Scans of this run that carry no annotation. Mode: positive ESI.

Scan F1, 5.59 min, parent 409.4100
# mz,Relative intensity
100.112,63.4
123.113,49.3
135.116,56.3
145.936,80.3
155.005,90.1
206.128,63.4
278.699,56.3
297.135,80.3
301.248,59.2
339.155,54.9
343.124,56.3
352.289,100.0
367.172,53.5
369.207,66.2
372.088,49.3
375.663,53.5
381.275,64.8
407.200,62.0
407.278,47.9

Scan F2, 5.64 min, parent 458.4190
# mz,Relative intensity
111.043,75.0
128.923,86.7
135.114,81.6
137.091,66.7
149.961,100.0
184.072,76.7
191.149,75.0
198.961,80.0
202.080,70.0
217.159,70.0
225.097,78.3
228.093,88.3
269.153,70.0
273.183,73.3
274.174,66.7
333.093,91.7
342.237,80.0
344.036,76.7
351.942,76.7
368.199,83.3
368.226,76.7
371.912,85.0
376.076,81.6
388.871,68.3
406.235,98.3
410.227,85.0
417.709,73.3
417.884,81.6
438.203,66.7
438.286,73.3
439.224,68.3
442.273,66.7
454.265,85.0
455.290,85.0
456.297,83.3
456.365,71.7

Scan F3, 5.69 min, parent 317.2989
# mz,Relative intensity
111.110,11.2
112.039,9.9
113.059,11.6
129.016,9.1
133.104,10.3
137.103,8.9
140.107,7.8
141.090,7.8
145.063,8.7
147.080,11.4
151.148,8.7
159.115,7.6
163.149,8.9
170.081,7.6
171.988,8.2
173.091,8.0
175.147,7.4
183.112,8.7
208.932,10.6
211.149,9.1
217.156,8.2
226.027,8.9
235.146,12.0
237.146,10.8
242.198,8.7
246.153,9.9
253.183,8.2
258.920,7.4
265.195,9.7
267.110,10.6
271.122,7.4
301.186,10.8
301.218,9.7
315.105,9.1
315.155,15.4
315.226,100.0

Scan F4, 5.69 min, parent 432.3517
# mz,Relative intensity
134.061,30.8
146.991,41.9
169.158,26.6
226.947,24.5
247.065,28.0
247.124,30.8
259.157,25.9
262.045,25.9
264.023,28.0
271.069,30.1
285.138,26.6
290.172,32.9
291.177,24.5
291.248,25.9
292.122,26.6
331.950,36.3
348.713,25.2
349.145,30.1
357.011,27.3
358.031,30.8
369.029,33.6
392.198,29.4
398.242,28.0
410.201,27.3
413.377,27.3
414.298,23.8
415.042,27.3
415.305,34.3
429.266,100.0
430.218,27.3
430.274,74.8

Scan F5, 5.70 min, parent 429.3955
# mz,Relative intensity
107.091,39.4
110.974,32.1
165.995,41.6
193.080,31.4
199.152,30.7
207.187,29.2
221.234,37.2
226.950,31.4
227.144,26.3
259.202,29.9
289.191,32.1
290.176,100.0
291.175,27.0
313.176,25.5
337.685,39.4
359.256,36.5
361.248,32.1
364.206,28.5
370.288,27.0
378.960,29.9
380.193,28.5
391.713,28.5
397.252,30.7
410.248,30.7
427.194,31.4
427.272,32.1

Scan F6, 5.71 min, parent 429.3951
# mz,Relative intensity
128.077,29.7
134.024,32.1
148.083,26.1
158.962,26.7
160.078,27.9
162.088,22.4
181.103,28.5
184.072,30.3
202.088,33.3
215.138,27.3
225.910,22.4
254.089,30.9
272.124,67.3
273.124,22.4
283.896,32.1
289.136,26.7
290.171,100.0
291.179,25.4
297.877,25.4
297.925,24.2
301.141,21.8
303.078,26.1
317.202,28.5
322.973,27.9
331.124,35.8
339.170,24.9
340.206,32.7
344.209,23.0
375.208,23.6
379.293,28.5
392.233,27.3
396.223,22.4
414.274,26.1
415.247,23.6
415.317,27.3
427.221,22.4

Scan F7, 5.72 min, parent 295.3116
# mz,Relative intensity
91.057,7.0
95.085,11.3
97.111,8.2
107.087,8.6
109.068,9.4
117.071,7.1
119.082,7.4
121.099,22.1
122.104,8.9
133.103,9.0
135.115,13.1
139.109,10.8
147.115,9.6
149.020,12.8
149.133,6.7
151.113,19.1
152.109,7.6
155.107,7.5
160.131,23.1
161.069,8.2
175.115,7.6
175.152,7.0
177.127,9.6
179.143,63.0
179.182,8.9
180.147,23.1
195.144,12.4
207.133,12.3
221.150,9.4
257.246,7.8
259.203,22.3
264.120,7.8
277.216,100.0
278.221,21.4
279.165,10.0
293.244,25.0

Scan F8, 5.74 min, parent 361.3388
# mz,Relative intensity
132.076,52.2
151.109,58.2
164.994,52.2
167.102,97.0
194.154,71.6
195.098,59.7
213.131,92.5
215.140,64.2
227.141,68.7
240.155,85.1
249.145,61.2
277.217,53.7
290.213,56.7
294.937,68.7
306.256,53.7
350.756,61.2
353.224,71.6
357.229,79.1
359.218,100.0

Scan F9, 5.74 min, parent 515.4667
# mz,Relative intensity
160.075,46.5
174.032,59.6
177.088,49.5
179.031,41.4
184.012,43.4
196.053,36.4
207.072,45.5
214.067,52.5
215.041,43.4
216.187,44.5
226.925,35.4
232.080,51.5
264.226,44.5
288.163,48.5
305.212,35.4
309.188,53.5
375.841,49.5
381.175,42.4
400.194,43.4
412.301,63.7
417.103,61.6
418.266,37.4
431.258,35.4
446.211,37.4
448.258,42.4
449.262,49.5
451.278,51.5
466.267,100.0
467.273,92.9
470.198,52.5
480.244,56.6
480.290,37.4
483.253,46.5
484.282,30.3
486.272,73.7
513.266,42.4

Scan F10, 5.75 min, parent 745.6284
# mz,Relative intensity
112.073,39.1
162.055,34.4
229.077,29.7
234.094,30.5
253.151,31.3
258.145,31.3
268.096,30.5
269.104,39.1
274.139,31.3
285.242,31.3
306.057,31.3
311.024,33.6
313.225,46.9
331.160,35.2
341.233,32.8
349.185,30.5
379.290,36.7
392.275,33.6
405.251,41.4
409.286,61.7
414.255,43.0
435.047,30.5
469.232,28.9
470.267,31.3
512.126,40.6
517.263,28.9
525.628,43.0
528.269,30.5
618.315,92.1
618.365,32.8
632.326,100.0
642.198,43.0
645.374,28.1
657.343,29.7
662.265,28.1
667.386,36.7

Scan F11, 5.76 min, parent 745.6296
# mz,Relative intensity
107.085,26.4
215.123,30.1
228.138,24.5
251.125,28.2
267.116,30.7
268.097,41.1
274.139,24.5
275.110,29.5
279.241,36.2
314.060,24.5
331.181,24.5
345.022,27.6
361.230,24.5
369.207,58.9
399.187,31.9
405.260,44.2
407.262,25.8
410.279,30.7
447.949,35.6
502.700,28.8
520.958,28.2
534.253,26.4
559.265,24.5
613.387,29.5
616.279,25.1
618.314,49.1
619.334,42.3
625.405,32.5
631.365,34.4
632.330,100.0
633.330,63.2
646.388,28.2
661.272,27.6
671.246,25.8
713.908,23.9
743.474,30.7

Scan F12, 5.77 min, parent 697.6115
# mz,Relative intensity
233.130,13.1
241.102,14.7
319.188,14.4
339.144,13.9
341.143,14.4
346.943,13.4
357.206,16.6
361.230,74.9
362.242,42.8
363.250,31.6
379.181,17.4
418.205,12.8
432.262,13.9
437.251,16.6
465.244,30.8
466.248,31.6
483.250,13.9
483.296,12.8
489.358,50.4
490.365,42.5
491.363,24.8
501.229,14.2
507.365,14.4
521.300,32.2
540.305,14.2
551.353,90.2
552.358,21.3
567.340,20.2
591.198,13.4
635.411,100.0
636.411,40.9
637.440,14.4
653.415,44.1
654.422,16.6
679.408,71.9
680.411,13.6

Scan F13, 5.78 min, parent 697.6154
# mz,Relative intensity
185.050,5.7
319.183,8.0
357.195,6.1
361.234,15.5
362.239,4.8
363.251,7.2
375.250,5.6
397.180,4.3
421.291,4.9
438.255,4.3
465.244,27.2
466.247,5.2
483.255,10.6
489.353,43.9
490.358,11.0
507.359,15.8
508.366,4.4
521.306,13.6
533.341,9.3
539.316,6.6
549.339,7.5
551.355,46.7
552.357,21.3
553.361,5.4
567.350,5.3
568.360,6.7
635.412,100.0
636.415,30.1
637.423,8.2
638.423,4.3
653.420,17.0
654.422,8.3
679.403,18.6
680.408,10.7
694.403,5.5
694.913,5.6

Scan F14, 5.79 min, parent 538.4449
# mz,Relative intensity
135.079,85.7
141.029,63.5
154.119,69.8
161.061,74.6
165.093,80.9
177.095,82.5
198.100,60.3
212.994,66.7
233.187,77.7
235.200,74.6
241.102,73.0
337.190,84.1
348.248,68.2
371.226,61.9
372.234,77.7
388.293,71.4
399.143,58.7
405.284,69.8
405.737,80.9
414.263,65.0
440.224,66.7
450.225,65.0
451.286,66.7
458.952,60.3
468.770,88.9
476.344,58.7
494.493,100.0
498.483,85.7
502.316,63.5
503.313,96.8
504.231,63.5
507.507,63.5
515.278,87.3
519.310,69.8
536.271,61.9
536.813,71.4

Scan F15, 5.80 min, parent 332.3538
# mz,Relative intensity
111.116,14.3
114.134,12.9
121.063,100.0
122.068,16.4
137.096,14.6
138.090,33.2
139.075,18.2
143.139,20.7
161.126,13.6
164.075,17.5
165.057,16.1
169.031,15.7
177.164,16.1
181.041,19.3
193.080,14.3
194.087,13.2
207.100,19.3
227.162,18.2
233.116,42.5
234.145,15.0
242.104,14.6
243.173,13.6
248.088,18.9
248.169,15.4
251.087,13.2
256.173,12.5
257.241,15.4
264.161,12.9
271.190,14.6
273.147,20.4
287.209,18.2
291.081,12.9
312.151,18.6
313.271,16.4
317.202,15.7
318.247,11.1

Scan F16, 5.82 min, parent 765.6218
# mz,Relative intensity
187.115,2.9
229.148,2.7
249.032,2.4
259.018,2.7
265.064,2.8
333.135,2.8
385.225,2.5
403.296,3.3
411.198,2.5
465.242,2.7
469.119,2.7
475.316,4.1
489.350,6.1
515.351,2.8
522.730,3.0
533.342,2.8
534.349,2.5
539.294,3.1
551.358,13.1
552.361,5.5
573.308,3.6
635.411,11.4
636.425,5.8
640.406,3.2
653.422,7.0
675.882,2.6
679.407,7.0
680.408,3.7
697.414,100.0
697.575,3.5
698.415,47.0
698.539,3.7
699.421,9.2
719.395,3.0
738.373,2.8
749.804,3.1

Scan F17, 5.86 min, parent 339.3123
# mz,Relative intensity
93.073,9.6
105.069,9.4
135.074,8.8
141.056,8.8
156.034,8.8
165.050,37.8
165.077,15.5
171.020,8.8
173.142,13.3
179.066,18.6
179.137,9.4
189.162,10.0
193.118,9.6
195.108,9.2
203.133,10.2
207.131,9.2
220.140,16.9
221.151,100.0
229.244,10.0
235.169,9.4
239.159,12.7
247.129,10.0
258.282,10.4
273.181,9.0
275.205,12.0
279.190,9.8
289.177,19.8
291.193,39.2
297.151,10.0
305.249,9.8
307.146,10.0
307.186,24.1
319.157,10.6
321.198,47.4
322.207,15.9
337.229,16.7

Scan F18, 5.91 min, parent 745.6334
# mz,Relative intensity
165.123,2.8
226.948,2.7
260.933,3.6
267.092,2.9
268.097,5.1
272.127,3.5
274.139,8.0
286.105,4.3
287.102,3.0
289.182,2.7
341.209,2.9
363.235,2.8
369.212,3.4
373.208,4.0
381.182,5.9
384.112,2.8
387.226,3.9
388.241,4.0
399.194,6.5
467.718,2.7
508.231,3.4
521.256,4.9
535.283,5.9
582.087,3.1
618.311,30.2
619.323,8.3
620.320,3.5
632.331,100.0
633.334,33.5
634.339,6.9
645.363,6.7
647.383,3.0
667.099,3.1
703.438,2.8
743.382,2.9
743.429,3.6

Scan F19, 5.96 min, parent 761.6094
# mz,Relative intensity
112.114,50.0
219.100,44.7
229.148,52.1
238.080,44.7
242.212,42.6
257.212,41.5
273.146,46.8
280.079,40.4
285.049,40.4
291.196,41.5
307.206,44.7
342.869,46.8
371.155,46.8
385.174,51.1
398.153,40.4
421.240,54.3
423.211,45.7
437.185,41.5
552.096,40.4
553.130,44.7
558.835,41.5
564.257,44.7
591.317,41.5
604.283,41.5
613.395,45.7
633.335,47.9
648.305,100.0
649.302,71.3
661.326,42.6
739.832,42.6
746.531,55.3
747.407,51.1
754.239,51.1
757.329,64.9
758.441,67.0
759.403,49.0

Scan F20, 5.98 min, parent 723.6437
# mz,Relative intensity
200.107,18.7
206.154,23.2
218.116,58.6
219.118,20.3
224.163,24.0
228.101,98.6
229.104,17.1
246.115,49.6
247.116,26.3
252.159,14.5
262.143,55.2
263.147,18.7
331.201,79.9
332.202,27.2
345.187,15.6
351.228,15.1
359.195,100.0
360.195,14.7
361.232,25.2
365.243,16.0
470.271,13.8
472.280,22.1
473.272,15.8
490.290,45.2
491.294,26.9
492.286,13.1
496.337,13.4
513.292,16.3
514.295,19.6
522.776,13.4
610.348,41.9
611.351,19.4
667.815,14.9
695.450,28.3
696.437,16.7
697.435,17.6

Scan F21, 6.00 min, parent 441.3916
# mz,Relative intensity
157.058,35.4
158.064,30.5
162.052,31.9
165.922,30.5
175.115,29.8
181.084,29.8
192.154,37.5
205.084,61.1
224.202,35.4
234.154,43.1
243.160,39.6
245.113,34.0
248.091,32.6
273.139,30.5
285.144,100.0
299.158,42.4
309.169,34.0
323.183,31.9
351.683,30.5
355.147,34.7
372.971,29.8
383.189,34.7
390.207,36.8
397.205,31.9
400.256,42.4
403.755,36.8
407.221,41.7
408.263,44.4
409.298,29.8
410.257,38.2
418.175,36.1
425.241,29.8
438.261,36.8
438.297,29.8
439.364,31.9
439.789,32.6

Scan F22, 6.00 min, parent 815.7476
# mz,Relative intensity
70.905,22.7
127.146,27.0
134.012,21.6
165.088,21.1
166.112,22.7
177.018,27.0
275.134,29.2
281.142,27.6
296.209,24.3
341.894,21.6
347.241,30.8
361.184,21.1
429.268,21.6
430.294,21.1
492.375,20.5
532.189,22.2
542.465,22.7
543.354,34.1
552.311,21.1
576.437,22.2
602.379,35.1
603.390,24.9
621.856,28.6
632.325,36.2
639.415,24.3
681.376,25.4
723.435,23.2
729.714,24.9
735.196,25.9
745.418,100.0
746.411,90.8
747.411,27.6
800.458,22.7
806.329,22.2
812.468,20.5
812.585,20.5

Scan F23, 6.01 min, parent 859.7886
# mz,Relative intensity
95.086,76.3
134.116,67.8
141.128,76.3
226.945,66.1
239.245,88.2
291.233,91.6
296.127,83.0
312.984,62.7
323.140,61.0
332.195,67.8
361.248,62.7
390.236,66.1
409.207,81.4
417.077,66.1
417.207,62.7
433.267,61.0
437.148,76.3
465.750,76.3
497.301,64.4
515.311,64.4
552.274,71.2
573.217,71.2
633.437,64.4
656.076,88.2
678.051,76.3
679.398,62.7
696.034,100.0
703.577,67.8
725.227,59.4
741.408,76.3
745.179,91.6
765.747,67.8
787.467,76.3
798.466,71.2
856.586,50.9
857.325,59.4

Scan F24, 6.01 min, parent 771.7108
# mz,Relative intensity
155.070,98.1
187.110,80.8
199.140,78.8
226.959,94.2
233.068,88.4
255.158,80.8
263.143,100.0
288.162,71.1
306.168,71.1
327.223,69.2
333.197,75.0
339.187,80.8
354.090,92.3
361.161,90.4
371.163,73.1
376.268,84.6
401.136,75.0
421.179,69.2
429.124,71.1
435.269,78.8
447.160,90.4
485.230,80.8
498.895,73.1
507.308,73.1
520.784,76.9
567.135,82.7
567.765,78.8
575.444,90.4
593.473,86.5
594.443,75.0
616.751,80.8
623.301,88.4
713.311,78.8
724.766,82.7
729.386,69.2
745.423,78.8

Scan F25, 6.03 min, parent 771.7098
# mz,Relative intensity
135.111,37.2
151.074,48.8
175.114,52.9
211.209,38.9
226.952,39.7
267.102,36.4
285.245,59.5
286.243,55.4
289.034,36.4
289.165,36.4
292.236,42.2
297.137,50.4
343.219,38.9
360.669,48.8
383.221,41.3
389.870,42.2
394.888,44.6
409.198,37.2
426.270,37.2
431.930,47.1
509.146,42.2
575.434,43.0
585.102,37.2
591.492,44.6
593.441,100.0
594.453,76.1
611.452,39.7
650.365,45.5
651.771,38.9
689.325,38.0
690.354,36.4
723.609,42.2
730.423,46.3
754.463,48.8
768.536,47.9
768.845,45.5

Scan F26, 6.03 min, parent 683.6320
# mz,Relative intensity
133.083,59.3
222.151,89.8
227.122,59.3
229.141,59.3
261.889,62.7
264.225,64.4
299.151,61.0
300.136,62.7
301.178,67.8
315.184,83.0
347.223,59.3
361.225,59.3
362.160,59.3
367.255,66.1
368.186,62.7
368.255,72.9
387.242,62.7
404.235,72.9
409.013,74.6
429.852,66.1
430.277,79.7
437.127,59.3
445.029,72.9
546.095,100.0
568.946,64.4
587.472,59.3
588.225,71.2
615.314,62.7
630.240,62.7
638.333,61.0
639.822,64.4
643.048,66.1
669.250,64.4
680.407,47.4
681.479,62.7

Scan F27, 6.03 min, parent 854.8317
# mz,Relative intensity
73.883,77.6
116.134,63.8
133.081,74.1
143.082,72.4
200.952,77.6
220.933,75.8
226.951,72.4
247.201,100.0
301.171,72.4
320.181,89.6
321.240,68.9
328.986,84.4
381.181,63.8
387.141,77.6
425.174,60.3
455.271,63.8
467.951,81.0
513.354,68.9
583.759,68.9
605.325,63.8
657.299,77.6
660.916,63.8
665.364,60.3
710.317,68.9
717.398,65.5
730.832,77.6
740.373,68.9
745.412,82.7
746.439,70.7
777.121,65.5
785.480,63.8
790.580,65.5
837.952,84.4
841.123,63.8

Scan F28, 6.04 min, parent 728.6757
# mz,Relative intensity
127.036,45.2
149.123,35.6
158.974,39.1
171.062,34.8
192.140,35.6
213.113,40.0
230.111,43.5
246.115,33.0
252.166,34.8
262.146,40.9
288.925,32.2
303.194,36.5
306.227,47.8
341.088,45.2
341.151,34.8
358.236,30.4
375.199,35.6
377.214,35.6
378.230,34.8
393.134,41.7
423.191,31.3
449.289,31.3
462.303,41.7
504.319,35.6
511.125,39.1
535.264,30.4
549.383,33.0
565.842,53.0
612.828,35.6
641.356,29.5
680.986,32.2
698.471,34.8
724.433,69.5
725.350,32.2
725.444,100.0
726.412,37.4

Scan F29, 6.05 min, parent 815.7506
# mz,Relative intensity
221.140,50.5
233.144,43.0
260.085,49.4
346.239,80.6
364.948,41.9
424.268,49.4
429.118,47.3
439.422,41.9
458.205,40.8
473.316,49.4
477.194,47.3
480.346,44.1
492.321,41.9
504.305,60.2
528.133,41.9
542.234,49.4
542.356,100.0
543.363,88.1
543.489,49.4
554.384,52.7
556.410,51.6
588.543,41.9
604.023,40.8
633.270,48.4
639.429,40.8
708.768,43.0
715.219,48.4
738.793,48.4
745.411,98.9
746.420,45.1
786.835,46.2
787.840,44.1
811.486,64.5
812.565,90.3
813.361,44.1
813.565,44.1

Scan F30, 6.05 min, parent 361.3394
# mz,Relative intensity
95.082,18.3
119.082,18.3
155.104,15.2
159.946,15.2
167.111,19.1
181.102,18.7
184.952,20.9
185.125,17.8
197.126,15.2
207.141,13.5
223.136,20.4
232.188,16.1
260.708,15.6
277.224,22.2
293.206,18.7
301.212,16.9
302.886,18.3
325.196,23.9
327.155,18.7
330.239,16.9
331.089,22.2
359.181,16.9
359.220,100.0
359.695,17.4

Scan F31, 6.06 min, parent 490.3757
# mz,Relative intensity
98.060,100.0
133.099,64.6
162.026,61.5
182.084,60.0
200.064,60.0
207.129,61.5
210.974,70.8
215.028,86.2
227.110,78.5
233.113,70.8
242.859,95.4
285.065,53.8
285.237,53.8
326.892,56.9
351.179,58.5
365.149,58.5
375.129,66.2
376.978,70.8
397.220,55.4
403.275,77.0
410.241,70.8
438.213,50.8
442.183,66.2
445.190,56.9
446.701,58.5
447.252,61.5
457.247,52.3
460.205,60.0
463.904,72.3
470.347,86.2
472.329,49.2
474.238,66.2
486.238,78.5
488.334,72.3

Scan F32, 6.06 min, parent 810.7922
# mz,Relative intensity
134.930,59.2
136.077,64.5
156.943,55.3
158.956,51.3
164.112,69.7
166.132,72.3
177.113,52.6
194.114,57.9
200.946,50.0
220.132,77.6
221.143,53.9
226.960,75.0
286.112,65.8
288.242,48.7
292.225,53.9
293.240,60.5
347.256,80.2
355.162,52.6
367.869,53.9
369.218,64.5
371.166,60.5
381.224,57.9
389.218,50.0
413.209,55.3
419.241,61.8
473.307,51.3
580.485,67.1
632.329,68.4
657.891,51.3
745.420,60.5
746.413,100.0
766.402,67.1
768.386,55.3
769.440,53.9
807.385,55.3
807.480,56.6

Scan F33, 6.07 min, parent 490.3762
# mz,Relative intensity
288.921,100.0
438.222,92.3
487.318,76.9

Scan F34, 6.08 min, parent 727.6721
# mz,Relative intensity
140.952,39.7
151.066,30.9
192.143,32.3
195.119,44.9
200.104,30.1
226.175,35.3
247.114,63.9
255.984,29.4
263.152,29.4
317.190,34.6
331.215,37.5
335.127,32.3
352.205,30.9
355.184,31.6
356.197,29.4
361.238,33.8
361.300,33.8
362.235,32.3
383.239,42.7
435.206,32.3
463.279,36.8
472.213,32.3
490.993,31.6
492.290,32.3
506.139,33.8
510.737,30.9
515.881,33.8
610.359,33.1
641.368,30.1
649.349,32.3
679.397,33.1
685.437,33.8
723.419,75.0
724.435,100.0
725.378,30.1
725.432,66.9

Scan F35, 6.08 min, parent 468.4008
# mz,Relative intensity
89.040,9.6
119.088,8.4
121.066,12.1
125.103,10.9
132.013,8.5
141.028,9.8
169.051,10.9
177.052,22.2
178.059,14.6
180.022,8.0
185.036,8.7
189.162,17.6
190.170,7.8
194.081,10.1
198.049,9.4
213.030,35.4
215.028,16.6
220.056,9.6
230.055,72.8
231.058,13.0
232.054,11.2
236.201,8.9
257.068,10.5
285.233,9.6
292.120,8.9
328.113,12.6
329.227,11.2
335.219,8.5
341.209,10.5
390.176,9.8
436.224,100.0
437.180,10.1
437.225,35.4
437.284,8.4
438.220,60.8
466.237,21.4

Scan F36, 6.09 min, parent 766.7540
# mz,Relative intensity
112.125,89.0
132.086,62.5
175.112,70.3
181.089,60.9
191.102,59.4
226.969,70.3
247.198,64.1
249.104,56.3
257.215,73.4
278.203,60.9
295.117,76.6
302.990,62.5
309.204,75.0
313.272,90.6
320.762,81.3
340.188,59.4
347.761,62.5
361.237,85.9
377.209,54.7
383.317,54.7
385.193,67.2
406.253,65.6
427.252,57.8
433.295,65.6
450.241,54.7
456.222,78.1
540.233,59.4
618.323,59.4
673.219,70.3
721.122,70.3
725.435,67.2
749.502,70.3
750.494,60.9
751.502,45.3
763.372,67.2
764.284,100.0

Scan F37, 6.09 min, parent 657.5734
# mz,Relative intensity
135.118,13.2
187.153,14.7
211.088,13.5
221.137,12.9
228.188,15.0
231.094,12.9
243.083,13.5
243.936,13.8
254.182,15.4
285.242,22.9
332.967,13.5
347.219,18.2
361.233,22.9
377.232,14.7
381.216,14.1
385.236,14.1
390.275,16.0
413.269,12.9
418.008,13.2
429.176,36.7
444.747,16.3
447.286,13.2
464.243,14.4
468.273,15.4
469.277,48.3
470.289,12.9
471.283,15.4
485.664,17.6
493.160,13.2
495.327,15.0
520.628,12.9
567.243,13.5
595.294,16.3
648.701,13.2
655.314,100.0
655.378,26.3

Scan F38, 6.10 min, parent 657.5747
# mz,Relative intensity
103.042,24.4
160.132,24.4
185.041,25.9
203.056,23.4
211.061,22.3
211.203,27.9
269.101,21.3
285.240,21.3
294.154,25.9
301.174,31.5
315.188,31.5
332.180,21.8
334.189,22.3
345.242,49.8
361.234,22.3
385.236,28.4
414.237,29.4
428.912,21.3
430.174,41.6
462.132,22.3
469.182,21.8
469.280,100.0
470.274,21.3
476.208,23.9
487.283,21.3
495.324,28.4
518.198,26.4
523.288,22.3
577.297,22.8
587.901,21.3
595.290,72.1
596.294,34.5
620.264,28.9
626.180,21.8
633.977,21.3
655.312,75.1

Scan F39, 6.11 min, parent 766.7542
# mz,Relative intensity
133.088,37.5
159.117,45.3
164.105,36.7
176.119,43.8
177.132,37.5
215.820,38.3
219.101,33.6
220.942,35.9
244.136,31.3
246.107,34.4
247.206,93.8
263.162,32.0
283.181,33.6
289.216,43.0
291.232,61.0
312.836,37.5
349.206,35.2
355.012,31.3
359.223,34.4
361.229,100.0
362.240,60.2
367.229,40.6
375.164,48.5
378.904,32.8
423.158,31.3
424.304,37.5
428.302,33.6
429.283,39.1
431.115,32.0
501.253,31.3
507.268,32.0
661.295,34.4
673.348,31.3
746.498,32.0
749.496,57.0
763.386,61.0

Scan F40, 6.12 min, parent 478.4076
# mz,Relative intensity
57.932,70.0
121.064,58.8
133.099,50.0
165.095,57.5
171.109,47.5
182.237,56.3
184.082,52.5
189.129,48.8
196.091,48.8
221.144,51.2
226.083,45.0
257.145,48.8
262.150,61.2
269.145,57.5
274.192,56.3
285.116,61.2
287.148,53.8
337.679,62.5
338.663,67.5
342.180,46.3
343.201,55.0
358.119,55.0
381.683,45.0
382.223,45.0
400.240,43.8
401.710,58.8
404.279,62.5
406.286,57.5
418.297,77.5
418.794,48.8
432.439,53.8
433.333,51.2
441.262,52.5
442.286,56.3
475.271,50.0
476.254,100.0

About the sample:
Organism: Cyanobacteria
MS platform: maXis
Preparation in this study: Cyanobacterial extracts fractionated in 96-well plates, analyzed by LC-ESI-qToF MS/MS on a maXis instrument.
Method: LC-ESI-qToF MS/MS, maXis
Title: Cyanobacteria
